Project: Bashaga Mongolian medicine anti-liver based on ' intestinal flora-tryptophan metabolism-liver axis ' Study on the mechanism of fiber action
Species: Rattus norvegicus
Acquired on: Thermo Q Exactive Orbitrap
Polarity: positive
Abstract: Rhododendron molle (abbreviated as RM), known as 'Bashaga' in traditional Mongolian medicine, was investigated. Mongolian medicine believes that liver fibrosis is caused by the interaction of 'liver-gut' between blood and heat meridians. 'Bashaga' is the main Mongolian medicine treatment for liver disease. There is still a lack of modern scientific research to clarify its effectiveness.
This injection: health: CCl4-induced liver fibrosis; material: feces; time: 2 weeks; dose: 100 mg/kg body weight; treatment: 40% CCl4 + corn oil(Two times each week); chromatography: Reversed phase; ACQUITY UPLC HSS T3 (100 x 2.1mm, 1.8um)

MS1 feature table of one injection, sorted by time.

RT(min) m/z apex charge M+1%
12.06 415.357 5.9e5 - -
12.06 631.490 4.7e5 1 57
12.06 653.440 3.7e5 - -
12.06 451.318 3.5e5 - -
12.06 751.458 3.3e5 - -
12.06 326.196 2.9e5 - -
12.06 409.310 1.9e5 - -
12.06 182.009 1.9e5 - -
12.06 341.230 1.6e5 - -
12.10 718.582 2.8e5 - -
12.10 853.880 2.6e5 - -
12.10 871.118 2.3e5 - -
12.10 121.065 1.8e5 - -
12.10 179.064 1.5e5 - -
12.10 603.496 1.4e5 - -
12.13 441.373 1.3e6 1 33
12.13 281.247 3.7e5 - -
12.13 577.482 3.1e5 - -
12.13 612.322 2.0e5 - -
12.17 499.339 4.2e5 - -
12.17 369.351 2.6e5 - -
12.17 409.383 2.3e5 - -
12.17 810.100 1.7e5 - -
12.21 476.410 8.0e5 1 40
12.21 483.381 7.6e5 - -
12.21 334.310 6.8e5 - -
12.21 350.341 5.8e5 - -
12.21 286.906 1.3e5 - -
12.24 365.198 3.4e5 - -
12.24 593.477 2.9e5 - -
12.24 856.609 2.6e5 - -
12.24 587.467 2.3e5 - -
12.24 623.521 2.3e5 - -
12.24 724.541 2.2e5 - -
12.24 825.111 2.1e5 - -
12.24 826.099 2.0e5 - -
12.24 557.445 2.0e5 - -
12.24 693.329 1.8e5 - -
12.24 777.574 1.8e5 - -
12.24 146.154 1.7e5 - -
12.24 659.352 1.6e5 - -
12.24 122.071 1.4e5 - -
12.28 411.362 2.1e6 1 30
12.28 399.325 8.1e5 - -
12.28 310.310 5.0e5 - -
12.28 217.195 3.2e5 - -
12.28 855.371 2.3e5 - -
12.28 395.367 2.1e5 - -
12.28 137.025 2.0e5 - -
12.28 130.119 1.5e5 - -
12.31 397.383 5.3e5 1 41
12.31 545.323 4.2e5 - -
12.31 443.295 3.2e5 - -
12.31 811.838 2.3e5 - -
12.31 135.081 1.9e5 - -
12.31 470.332 1.8e5 - -
12.35 454.341 7.6e5 - -
12.35 413.378 4.2e5 - -
12.35 701.480 3.2e5 - -
12.35 723.536 3.0e5 - -
12.35 609.506 2.9e5 - -
12.35 465.820 1.6e5 - -
12.35 632.493 1.5e5 - -
12.39 401.341 1.4e6 - -
12.39 649.500 2.8e5 - -
12.39 304.300 2.4e5 - -
12.39 200.161 2.4e5 - -
12.39 212.001 1.5e5 - -
12.42 409.346 2.1e6 1 28
12.42 256.263 1.2e6 1 17
12.42 514.483 5.2e5 - -
12.42 429.336 3.2e5 - -
12.42 200.255 2.7e5 - -
12.42 811.589 2.6e5 - -
12.42 270.330 2.4e5 - -
12.42 163.148 2.0e5 - -
12.42 103.956 2.0e5 - -
12.42 130.143 1.4e5 - -
12.46 200.229 1.8e6 - -
12.46 177.164 3.7e5 - -
12.46 379.299 3.7e5 - -
12.46 469.329 3.6e5 - -
12.46 313.289 3.1e5 - -
12.46 203.180 3.0e5 - -
12.46 257.226 2.7e5 - -
12.46 429.318 2.4e5 - -
12.46 189.164 2.3e5 - -
12.46 813.330 1.9e5 - -
12.46 149.133 1.8e5 - -
12.49 399.325 1.7e6 - -
12.49 432.359 1.2e6 1 23
12.49 411.325 1.1e6 - -
12.49 425.341 7.9e5 - -
12.49 431.351 6.8e5 - -
12.49 383.331 6.2e5 - -
12.49 424.327 6.1e5 - -
12.49 380.301 3.5e5 - -
12.49 435.323 1.9e5 - -
12.49 459.383 1.8e5 - -
12.49 625.442 1.8e5 - -
